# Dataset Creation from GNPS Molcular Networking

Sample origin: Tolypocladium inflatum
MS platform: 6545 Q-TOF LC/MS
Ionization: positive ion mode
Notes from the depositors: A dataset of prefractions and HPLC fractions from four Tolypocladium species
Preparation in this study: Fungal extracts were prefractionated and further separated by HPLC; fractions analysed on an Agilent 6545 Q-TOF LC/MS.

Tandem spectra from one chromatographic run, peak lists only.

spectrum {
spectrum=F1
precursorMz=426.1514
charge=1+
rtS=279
(426.1509 100)
(199.1785 17)
(275.0742 15)
(299.0133 14)
(378.1281 14)
(202.0811 10)
(251.1765 9)
(268.1078 7)
(134.0197 7)
(103.0392 7)
(269.1133 6)
(410.1061 6)
(408.1585 6)
(153.0895 5)
(307.0754 5)
(175.0956 5)
(387.1106 5)
(309.1926 4)
(285.0906 2)
(327.1203 2)
}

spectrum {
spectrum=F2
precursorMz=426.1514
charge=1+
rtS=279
(79.0533 100)
(306.1441 95)
(103.0536 88)
(180.0518 44)
(97.9701 41)
(165.0631 33)
(79.0870 2)
}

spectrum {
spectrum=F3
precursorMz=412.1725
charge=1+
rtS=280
(91.0553 100)
(139.1082 60)
(59.0498 42)
(153.0225 30)
(336.1633 29)
(107.0843 27)
(98.9541 19)
(89.0590 18)
(82.0722 14)
(137.0999 12)
(192.0781 11)
(165.0672 9)
(145.0218 6)
(108.9609 2)
}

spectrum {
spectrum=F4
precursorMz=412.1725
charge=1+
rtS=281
(412.1768 100)
(148.0432 87)
(137.0941 58)
(87.0452 51)
(250.0705 51)
(298.1400 48)
(386.2345 47)
(90.0640 41)
(328.1458 38)
(396.8580 32)
(341.1039 30)
(395.1856 29)
(235.1178 28)
(325.1191 28)
(253.1190 25)
(290.0998 22)
(255.1242 20)
(313.2118 20)
(119.0850 15)
(219.1005 14)
(327.1330 14)
(348.9964 10)
(284.1704 9)
(311.1414 8)
(293.1206 5)
}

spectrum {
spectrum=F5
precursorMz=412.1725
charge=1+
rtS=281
(119.0853 100)
(291.1561 79)
(83.0834 60)
(186.0682 60)
(208.9297 47)
(224.9015 46)
(84.9624 38)
(70.0645 31)
(221.1134 24)
(322.2139 21)
(258.9685 15)
(172.9334 15)
(349.2259 10)
(139.0751 9)
(186.0921 6)
}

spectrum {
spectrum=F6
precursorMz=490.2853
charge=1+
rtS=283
(103.0398 100)
(89.0632 34)
(186.1063 31)
(133.0872 19)
(457.1150 15)
(147.0636 13)
(324.1555 9)
(490.2918 7)
(452.2631 4)
(431.1001 3)
}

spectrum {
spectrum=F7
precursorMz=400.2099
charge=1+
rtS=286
(400.2109 100)
(370.1935 21)
(79.0160 20)
(357.1364 15)
(138.0528 15)
(110.0310 12)
(103.0379 12)
(135.0798 9)
(250.1105 9)
(259.1057 7)
(386.1912 7)
(341.1451 7)
(293.1533 6)
(327.2024 6)
(384.1380 5)
(282.0889 5)
(288.1194 5)
(125.0454 5)
(277.1414 4)
(289.1291 4)
(266.8680 3)
(169.0696 1)
(367.1954 1)
}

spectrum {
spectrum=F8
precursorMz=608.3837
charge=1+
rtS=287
(89.0591 100)
(184.0735 66)
(86.0971 58)
(61.0279 44)
(395.2674 36)
(477.1359 34)
(301.1895 27)
(555.0410 19)
}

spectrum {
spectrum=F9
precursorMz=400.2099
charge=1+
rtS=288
(237.1263 100)
(344.8653 69)
(181.1018 38)
(237.1684 4)
}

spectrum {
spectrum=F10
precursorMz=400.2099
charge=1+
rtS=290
(119.0484 100)
(100.9907 39)
(104.0413 34)
(98.9755 25)
(182.1064 20)
(73.0658 13)
(109.0661 11)
(189.8272 3)
}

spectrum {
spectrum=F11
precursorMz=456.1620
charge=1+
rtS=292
(456.1650 100)
(122.0898 32)
(221.0599 16)
(328.1553 14)
(354.1292 13)
(136.0373 13)
(160.0357 12)
(328.1147 12)
(369.2697 12)
(337.1071 11)
(415.1410 11)
(305.1466 8)
(341.2097 4)
(59.0492 4)
(59.0620 3)
(381.1967 2)
}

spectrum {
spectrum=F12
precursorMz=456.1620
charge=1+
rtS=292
(89.0597 100)
(397.1989 30)
(201.0049 26)
(73.0272 20)
(339.1204 18)
(82.0660 14)
(355.1376 10)
(351.0687 8)
(196.0442 7)
(80.0574 7)
}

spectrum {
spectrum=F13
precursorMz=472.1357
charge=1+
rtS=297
(133.0831 100)
(294.0911 80)
(253.1576 59)
(87.0489 58)
(364.0852 41)
(186.1485 23)
(442.1440 17)
(300.0272 17)
}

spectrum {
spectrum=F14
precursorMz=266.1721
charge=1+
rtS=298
(152.1137 100)
(223.1454 99)
(169.1011 92)
(84.9589 92)
(125.0241 89)
(204.8799 51)
(222.9176 45)
(190.1212 39)
(251.0499 35)
(211.1443 33)
(227.1077 32)
(177.0882 27)
(219.1002 27)
(98.9729 24)
(238.8836 23)
(197.1306 18)
(198.9301 12)
(186.1011 8)
(152.1462 8)
(105.0711 8)
(95.0831 6)
}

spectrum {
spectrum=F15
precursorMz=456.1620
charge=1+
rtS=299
(456.1605 100)
(356.1213 45)
(89.0587 40)
(371.1255 27)
(193.0936 26)
(208.0209 25)
(342.1304 24)
(411.0911 23)
(401.1074 19)
(134.0881 18)
(242.0383 16)
(357.1108 16)
(85.0746 15)
(357.1384 15)
(397.1300 14)
(441.1562 14)
(355.1367 13)
(202.0442 10)
(191.0908 10)
(337.1072 8)
(199.0623 8)
(173.0433 7)
(411.1198 7)
(213.0527 6)
(355.0974 6)
(440.1659 6)
(362.1240 5)
(324.1237 5)
}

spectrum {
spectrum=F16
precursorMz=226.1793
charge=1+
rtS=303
(56.0504 100)
(158.0699 100)
(55.0546 75)
(136.9808 75)
(156.0939 56)
(128.0638 52)
(56.9636 36)
(211.0575 17)
(168.0929 13)
(197.0378 12)
(79.0562 12)
(128.0877 5)
}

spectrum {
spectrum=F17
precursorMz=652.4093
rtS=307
(177.1108 100)
(641.6631 91)
(133.0844 63)
(467.1185 55)
(580.1074 43)
(652.4100 35)
(635.3828 30)
(315.8311 25)
(591.0228 13)
(389.2301 9)
}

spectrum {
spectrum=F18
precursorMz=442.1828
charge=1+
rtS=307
(442.1877 100)
(89.0582 27)
(133.0845 25)
(234.0700 24)
(424.1774 21)
(410.1429 21)
(323.1257 20)
(363.0605 18)
(425.1764 18)
(424.2006 14)
(324.1253 14)
(299.2018 13)
(359.1407 13)
(244.1344 11)
(322.1437 10)
(386.1335 9)
(340.1522 9)
(353.1056 9)
(409.1729 9)
(87.0441 7)
(392.1478 6)
(426.2829 6)
(173.0600 6)
(367.7987 5)
(209.0244 5)
(394.1654 5)
(216.9815 4)
(412.1783 4)
}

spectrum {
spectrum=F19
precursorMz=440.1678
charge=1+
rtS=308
(440.1722 100)
(323.1279 77)
(255.1355 39)
(192.0270 26)
(237.0582 23)
(309.2283 19)
(424.1727 18)
(297.1089 17)
(215.0316 15)
(146.9803 15)
(394.1648 15)
(256.1400 14)
(309.1096 14)
(274.1042 13)
(117.0910 12)
(143.0719 12)
(324.1320 12)
(183.0511 11)
(411.1634 11)
(292.1106 10)
(364.8244 8)
(405.1330 8)
(408.7921 7)
(423.1420 7)
(146.0564 6)
(395.1720 5)
(340.1519 4)
(292.7098 3)
}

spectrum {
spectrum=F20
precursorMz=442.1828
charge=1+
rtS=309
(442.1840 100)
(255.1381 40)
(292.1186 29)
(126.9470 22)
(90.0625 21)
(103.0385 15)
(323.1319 14)
(341.1453 13)
(380.1136 11)
(424.1754 10)
(395.1709 9)
(269.0600 9)
(177.1096 9)
(143.1078 8)
(293.1262 7)
(350.1160 7)
(126.0529 6)
(57.0341 6)
(164.0294 6)
(408.1628 5)
(136.8789 5)
(255.1647 4)
(238.0577 3)
(397.1281 2)
(403.4979 1)
}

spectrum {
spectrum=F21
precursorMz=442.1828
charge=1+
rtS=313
(164.8739 100)
(89.9368 60)
(154.0740 57)
(170.0984 52)
(57.0436 49)
(249.0914 42)
(187.8126 34)
(127.0523 32)
(85.0484 22)
(297.1147 20)
(233.8143 19)
(256.0412 16)
(141.0698 9)
(164.9388 2)
}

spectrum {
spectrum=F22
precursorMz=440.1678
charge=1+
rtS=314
(440.1682 100)
(323.1240 23)
(340.1136 17)
(255.1335 13)
(321.1034 11)
(164.0300 10)
(231.1343 8)
(176.0317 8)
(385.1308 7)
(375.1355 6)
(382.1750 6)
(211.1494 6)
(402.2031 6)
(269.1951 6)
(368.1686 6)
(218.0502 5)
(124.0383 5)
(423.8075 4)
(424.1675 3)
(292.1160 3)
(323.1605 2)
(192.0311 1)
(422.1841 1)
}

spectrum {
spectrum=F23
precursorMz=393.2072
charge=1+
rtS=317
(393.2115 100)
(138.0525 62)
(363.1001 57)
(331.1530 54)
(213.1245 48)
(89.0605 38)
(217.1224 23)
(171.1179 19)
(251.0235 17)
(222.8716 14)
(155.2006 12)
(276.8232 10)
(376.2606 8)
(189.0757 6)
(217.0714 5)
}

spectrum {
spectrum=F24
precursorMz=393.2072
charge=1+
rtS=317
(67.0552 100)
(302.1798 97)
(105.0687 80)
(184.0851 76)
(228.8743 66)
(223.1366 61)
(69.0713 50)
(226.9785 36)
(332.2953 27)
(214.9179 12)
(269.0241 12)
}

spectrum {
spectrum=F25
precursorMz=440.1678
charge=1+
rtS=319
(440.1703 100)
(311.1264 30)
(164.0315 28)
(405.1268 17)
(354.1298 17)
(422.1518 16)
(190.0474 16)
(192.0273 14)
(133.0281 12)
(199.1458 11)
(290.1015 11)
(423.1417 11)
(424.1740 11)
(274.1123 11)
(336.0950 11)
(254.1268 9)
(281.1111 9)
(382.1681 8)
(327.1206 8)
(352.1195 7)
(368.7973 7)
(345.2767 7)
(392.1451 6)
(176.0021 6)
(133.0869 6)
(325.9715 5)
(277.0869 5)
(339.1579 5)
}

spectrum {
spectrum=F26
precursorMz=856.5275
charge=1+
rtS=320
(242.1496 100)
(58.0655 98)
(355.2357 40)
(456.2580 40)
(541.3123 38)
(385.2226 31)
(283.0223 27)
(386.2253 25)
(300.1705 23)
(626.3649 23)
(72.0800 23)
(185.1307 19)
(496.2889 16)
(428.2333 16)
(454.3058 16)
(542.3126 15)
(310.2193 15)
(271.1811 15)
(326.2140 15)
(513.2863 14)
(184.0769 14)
(442.2412 13)
(471.2773 13)
(412.1703 13)
(272.1873 12)
(654.3845 12)
(371.2090 12)
(213.0009 12)
}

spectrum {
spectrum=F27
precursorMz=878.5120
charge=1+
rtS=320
(878.5074 100)
(241.1188 31)
(742.2507 11)
(743.2047 2)
(459.2797 1)
(838.8553 1)
}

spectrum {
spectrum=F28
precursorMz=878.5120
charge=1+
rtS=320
(878.5101 100)
(848.8421 40)
(86.0613 36)
(178.9068 23)
(286.9893 22)
(140.0663 19)
(637.3652 19)
(750.0223 17)
(747.4161 16)
(103.0375 16)
(653.3631 10)
(719.4306 9)
(765.4324 8)
(765.9805 5)
(766.4579 5)
(848.9025 3)
}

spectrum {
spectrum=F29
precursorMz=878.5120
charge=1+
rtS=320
(878.5048 100)
(286.9896 90)
(178.0931 77)
(338.2065 71)
(422.2139 57)
(212.1059 53)
(58.0648 44)
(197.1094 43)
(765.4203 41)
(620.3258 36)
(365.2233 31)
(535.2960 30)
(237.0616 30)
(666.3644 28)
(283.0176 28)
(719.4136 26)
(732.4066 25)
(451.2882 22)
(766.4271 19)
(620.3563 18)
(793.3578 15)
(582.3127 6)
(589.2351 6)
(620.6060 5)
(287.1951 5)
}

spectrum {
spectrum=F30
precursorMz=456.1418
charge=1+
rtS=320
(64.0168 100)
(105.0428 83)
(59.0606 80)
(456.1414 78)
(335.3050 44)
(357.1310 34)
(335.2156 30)
(340.8053 29)
(342.0897 20)
(354.8296 19)
(342.2505 18)
(340.1320 17)
(309.8508 12)
(140.0687 9)
(375.1961 8)
(263.2022 5)
}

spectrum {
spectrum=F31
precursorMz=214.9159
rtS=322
(124.0640 100)
(68.0498 66)
(144.0900 63)
(57.0705 61)
(103.9050 53)
(100.9279 51)
(187.0387 49)
(154.0737 45)
(92.0618 38)
(68.9825 34)
(110.0698 34)
(128.0614 31)
(173.0949 23)
(105.0574 12)
(80.9460 9)
(124.1163 2)
}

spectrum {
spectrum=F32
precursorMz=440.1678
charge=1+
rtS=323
(440.1720 100)
(368.7452 21)
(254.1283 21)
(219.0799 20)
(394.1721 18)
(189.9899 16)
(363.2722 16)
(354.1303 16)
(177.1341 15)
(277.8042 15)
(189.0386 15)
(311.1264 13)
(199.1124 12)
(422.0387 12)
(255.1428 11)
(86.0999 10)
(188.0827 10)
(255.0198 10)
(310.9730 8)
(173.0558 8)
(200.0823 8)
(323.1295 8)
(392.0759 8)
(324.1346 8)
(283.0661 7)
(401.1276 7)
(209.9000 7)
(338.1365 7)
}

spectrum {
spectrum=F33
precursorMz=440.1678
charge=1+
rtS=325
(440.1685 100)
(349.8752 33)
(425.1737 31)
(99.0430 30)
(355.1352 29)
(422.1582 23)
(323.1235 22)
(135.0786 20)
(424.1717 20)
(192.0265 19)
(354.1300 17)
(401.1529 15)
(423.1573 14)
(398.8129 14)
(350.8152 14)
(274.1044 13)
(149.0393 11)
(356.1400 10)
(292.1155 9)
(361.0765 9)
(345.3207 9)
(296.1261 8)
(341.1519 8)
(97.0660 7)
(255.1355 6)
(107.0111 6)
(425.0137 6)
(279.1436 5)
}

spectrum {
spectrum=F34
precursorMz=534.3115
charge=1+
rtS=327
(89.0611 100)
(84.9600 71)
(103.0397 56)
(520.1498 49)
(471.1678 49)
(158.9946 45)
(534.3097 36)
(477.1830 34)
(60.0518 28)
(124.0388 28)
(269.8564 27)
(380.1859 14)
(294.0786 11)
(338.1132 4)
}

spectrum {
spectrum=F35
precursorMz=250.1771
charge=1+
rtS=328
(55.0545 100)
(109.0640 91)
(96.0904 91)
(197.1325 67)
(204.1413 63)
(191.1272 61)
(225.1200 59)
(204.8950 57)
(84.9592 43)
(57.0707 42)
(125.0976 27)
(93.0717 20)
(107.0829 17)
(175.8598 14)
(69.0355 10)
(212.8250 7)
}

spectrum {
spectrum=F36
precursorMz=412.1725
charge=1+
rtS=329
(162.9476 100)
(168.9617 92)
(81.0690 68)
(245.0280 50)
(105.0713 42)
(119.0850 23)
(199.9459 14)
(140.9291 5)
}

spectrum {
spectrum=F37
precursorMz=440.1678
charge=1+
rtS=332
(425.1785 100)
(290.1008 83)
(340.1512 58)
(440.1697 58)
(182.0418 58)
(410.1626 55)
(81.0716 54)
(178.0494 54)
(323.1107 44)
(324.1312 42)
(341.1536 42)
(184.0740 36)
(392.1506 35)
(253.8893 34)
(151.0224 33)
(424.1760 32)
(404.1526 27)
(411.1558 25)
(394.1633 22)
(291.1079 21)
(344.1291 20)
(355.1425 19)
(413.2132 15)
(380.1805 15)
(89.0592 13)
(279.8237 12)
(354.1340 12)
(322.0993 11)
}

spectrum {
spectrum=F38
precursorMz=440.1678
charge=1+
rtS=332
(70.0477 100)
(136.9210 84)
(222.9587 77)
(89.0594 66)
(208.0855 54)
(153.0905 37)
(134.0199 17)
(212.0361 10)
(93.0721 5)
}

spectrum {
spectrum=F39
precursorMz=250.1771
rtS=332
(233.1297 100)
(183.0909 28)
(180.0926 11)
(233.1984 6)
(87.0449 4)
}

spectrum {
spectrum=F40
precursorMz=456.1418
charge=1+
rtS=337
(456.1428 100)
(370.0932 53)
(323.1233 51)
(365.1344 50)
(133.0847 38)
(425.1732 18)
(237.1096 18)
(389.2306 15)
(64.9789 15)
(439.1665 12)
(307.0771 11)
(124.0350 9)
(406.1688 8)
(64.9905 4)
(412.1350 4)
(426.1349 3)
}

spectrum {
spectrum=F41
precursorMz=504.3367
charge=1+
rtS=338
(174.1269 100)
(132.0801 30)
(118.0642 30)
(158.0983 26)
(74.9322 22)
(145.0865 21)
(144.0800 19)
(129.0706 13)
(128.9444 12)
(175.1256 10)
(131.0735 9)
(120.0814 9)
(146.1036 8)
(223.1320 8)
(119.0702 8)
(159.1041 7)
(130.0631 7)
(108.0711 6)
(134.0931 4)
(57.0709 2)
(138.9675 2)
}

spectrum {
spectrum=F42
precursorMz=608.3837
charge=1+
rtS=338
(89.0596 100)
(286.8445 58)
(90.0635 39)
(394.9630 26)
(426.1411 25)
(400.7788 24)
(271.7843 24)
(73.0296 13)
(592.2813 2)
}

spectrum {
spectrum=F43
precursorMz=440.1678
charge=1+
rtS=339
(177.0189 100)
(277.8047 88)
(95.0502 76)
(68.0255 66)
(294.1214 58)
(322.1331 41)
(71.0503 40)
(279.0795 37)
(172.0430 35)
(217.0691 32)
(281.0669 31)
(275.1201 29)
(145.0646 23)
(282.8825 22)
(147.1193 20)
(277.8386 6)
(95.0770 4)
}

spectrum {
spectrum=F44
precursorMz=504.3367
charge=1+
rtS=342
(174.1256 100)
(158.0957 89)
(146.0916 79)
(145.0893 69)
(181.0984 46)
(123.0118 46)
(132.0798 35)
(118.0637 34)
(159.1016 33)
(175.1305 31)
(316.1974 28)
(72.0806 26)
(331.2138 24)
(147.0934 23)
(143.0833 21)
(82.9783 17)
(157.0897 15)
(121.0308 15)
(314.0091 14)
(267.0503 14)
(263.1040 12)
(181.0661 8)
}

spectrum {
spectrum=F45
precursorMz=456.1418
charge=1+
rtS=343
(108.9967 100)
(164.8761 97)
(148.1190 54)
(105.0680 44)
(81.0709 40)
(55.0532 29)
(212.8609 25)
(54.9484 22)
(194.1011 5)
}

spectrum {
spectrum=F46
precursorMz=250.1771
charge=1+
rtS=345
(95.0868 100)
(93.0713 63)
(187.8502 63)
(233.8568 58)
(195.1149 56)
(67.0550 50)
(108.9973 30)
(206.0576 27)
(179.0840 16)
(171.1195 12)
}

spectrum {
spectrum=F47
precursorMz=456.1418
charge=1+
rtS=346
(306.0708 100)
(323.1250 88)
(275.0858 77)
(456.1425 63)
(381.1704 55)
(179.1054 54)
(120.9650 51)
(371.1528 44)
(176.0778 40)
(358.1773 35)
(377.1626 34)
(193.0298 34)
(256.1417 29)
(192.0244 27)
(116.0711 26)
(152.1131 23)
(177.1111 23)
(281.1125 20)
(414.1834 20)
(416.9873 20)
(257.1126 20)
(325.1312 18)
(347.1727 16)
(342.0903 16)
(255.1334 13)
(376.9749 13)
(393.7761 11)
(439.1237 11)
}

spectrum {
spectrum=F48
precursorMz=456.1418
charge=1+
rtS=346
(80.0548 100)
(313.1388 57)
(348.8126 52)
(207.0548 44)
(275.0883 37)
(162.0952 32)
(375.2038 24)
(285.1692 23)
(156.0912 20)
(184.0733 19)
(353.1388 3)
}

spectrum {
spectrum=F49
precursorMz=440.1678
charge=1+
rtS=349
(440.1704 100)
(354.1346 11)
(311.1282 8)
(290.1017 7)
(338.1372 7)
(355.1390 7)
(173.0567 6)
(108.0177 5)
(190.0461 4)
(422.1607 4)
(177.0384 3)
(164.0316 3)
(176.0355 3)
(236.0518 2)
(202.0521 2)
(73.0642 2)
(121.1005 2)
(321.1114 2)
(377.1324 2)
(160.0354 2)
(148.0361 2)
(152.0831 2)
(339.1406 2)
(395.1507 2)
(281.1142 2)
(356.1338 2)
(225.0764 2)
(272.0883 2)
}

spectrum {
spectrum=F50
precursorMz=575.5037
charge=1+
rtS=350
(575.5081 100)
(263.2334 27)
(89.0603 23)
(440.1741 23)
(104.0419 23)
(147.1147 23)
(67.0547 22)
(71.0861 20)
(97.0978 19)
(85.1002 19)
(109.0993 16)
(149.1438 15)
(131.0711 14)
(311.1265 14)
(398.1348 12)
(190.1665 10)
(103.0396 10)
(179.0169 9)
(57.0685 8)
(150.1346 8)
(137.1318 7)
(207.1221 7)
(135.1188 7)
(442.1818 7)
(465.4506 6)
(222.1402 3)
(95.0835 3)
(517.2864 3)
}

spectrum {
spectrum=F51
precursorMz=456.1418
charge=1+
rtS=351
(456.1415 100)
(89.0594 57)
(256.1368 49)
(231.0430 44)
(124.0816 39)
(406.1634 37)
(425.1751 35)
(133.0844 35)
(291.0077 26)
(397.1342 22)
(427.2626 18)
(420.2153 18)
(192.0221 17)
(255.1343 14)
(441.2228 12)
(199.1112 12)
(275.0875 11)
(324.1247 9)
(397.2065 8)
(306.0753 5)
}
